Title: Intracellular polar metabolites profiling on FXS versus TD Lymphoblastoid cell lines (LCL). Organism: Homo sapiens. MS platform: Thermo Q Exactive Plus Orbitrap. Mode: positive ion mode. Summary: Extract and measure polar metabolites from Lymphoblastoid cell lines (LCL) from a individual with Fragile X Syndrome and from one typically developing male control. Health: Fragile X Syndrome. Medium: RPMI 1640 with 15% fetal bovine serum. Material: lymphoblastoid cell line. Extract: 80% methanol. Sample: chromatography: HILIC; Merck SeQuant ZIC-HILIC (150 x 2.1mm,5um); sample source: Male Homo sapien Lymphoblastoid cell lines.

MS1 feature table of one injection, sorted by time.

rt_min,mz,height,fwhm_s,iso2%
5.23,251.054,4.5e4,49,-
5.23,156.077,3.7e4,24,-
5.23,194.154,3.1e4,20,-
5.23,170.129,3.0e4,37,-
5.23,168.150,2.3e4,16,-
5.25,176.066,1.1e5,11,-
5.25,183.113,6.3e4,16,-
5.25,257.153,4.5e4,29,-
5.25,236.149,3.5e4,20,-
5.25,133.108,3.0e4,11,-
5.25,279.101,2.8e4,24,-
5.27,132.097,1.0e5,13,-
5.27,388.342,8.1e4,49,-
5.27,212.084,5.6e4,45,-
5.27,193.095,5.3e4,39,-
5.27,171.138,4.1e4,50,-
5.27,147.055,3.4e4,39,-
5.27,184.133,3.4e4,29,-
5.27,187.144,2.7e4,11,-
5.27,302.196,2.4e4,9,-
5.30,144.102,2.5e5,29,-
5.30,428.275,8.7e4,47,-
5.30,212.106,5.1e4,10,-
5.30,206.154,4.5e4,32,-
5.30,209.092,3.5e4,10,-
5.30,134.109,2.5e4,7,-
5.32,319.054,7.9e4,13,-
5.32,245.149,3.3e4,16,-
5.32,358.233,2.6e4,13,-
5.35,111.056,1.2e5,264,-
5.35,107.967,1.2e5,14,-
5.35,110.072,9.6e4,133,-
5.35,168.077,6.3e4,14,-
5.35,148.993,4.2e4,9,-
5.35,235.090,3.2e4,14,-
5.35,151.035,3.0e4,14,-
5.35,277.151,2.5e4,7,-
5.37,158.081,2.7e5,14,-
5.37,183.102,3.7e4,11,-
5.37,215.223,3.5e4,23,-
5.37,198.112,3.5e4,32,-
5.37,142.948,2.5e4,10,-
5.39,284.197,1.6e5,39,-
5.39,129.066,5.9e4,42,-
5.39,176.092,5.1e4,34,-
5.39,164.143,4.8e4,13,-
5.39,180.044,4.1e4,49,-
5.42,227.139,7.0e4,16,-
5.42,258.991,6.5e4,7,-
5.42,297.242,3.6e4,11,-
5.44,264.155,3.2e5,13,-
5.44,85.029,8.2e4,7,-
5.47,141.066,3.0e5,6,-
5.47,204.112,1.2e5,14,-
5.47,186.087,9.2e4,13,-
5.47,151.144,8.6e4,11,-
5.47,149.096,7.2e4,36,-
5.47,269.088,6.4e4,16,-
5.47,306.227,6.0e4,26,-
5.47,173.092,4.4e4,11,-
5.47,107.085,3.8e4,23,-
5.47,195.996,3.2e4,6,-
5.49,198.087,1.7e5,14,-
5.49,205.120,6.0e4,16,-
5.49,169.097,4.8e4,26,-
5.49,788.615,4.4e4,46,-
5.49,112.095,4.2e4,22,-
5.49,147.076,4.1e4,7,-
5.49,159.100,3.8e4,49,-
5.49,167.118,3.6e4,20,-
5.49,135.117,3.3e4,16,-
5.51,87.045,3.2e5,27,-
5.51,184.060,2.9e5,14,-
5.51,202.071,2.0e5,14,-
5.51,257.053,1.5e5,13,-
5.51,201.087,1.5e5,17,-
5.51,85.029,1.5e5,9,-
5.51,261.121,8.8e4,13,-
5.51,263.061,8.6e4,16,-
5.51,227.102,7.6e4,17,-
5.51,205.121,4.5e4,9,-
5.51,220.095,4.5e4,9,-
5.51,556.442,4.3e4,82,-
5.51,144.065,4.1e4,16,-
5.51,350.192,3.8e4,11,-
5.51,133.076,3.6e4,22,-
5.51,203.062,3.5e4,9,-
5.51,159.157,3.5e4,14,-
5.54,137.046,2.2e5,17,-
5.54,291.070,2.1e5,14,-
5.54,307.044,1.1e5,14,-
5.54,277.062,7.7e4,10,-
5.54,322.088,5.4e4,14,-
5.54,170.129,4.3e4,26,-
5.54,176.143,4.2e4,64,-
5.54,213.138,3.1e4,10,-
5.56,261.088,2.8e5,13,-
5.56,204.133,1.5e5,14,-
5.56,104.111,1.5e5,9,-
5.56,217.105,1.2e5,24,-
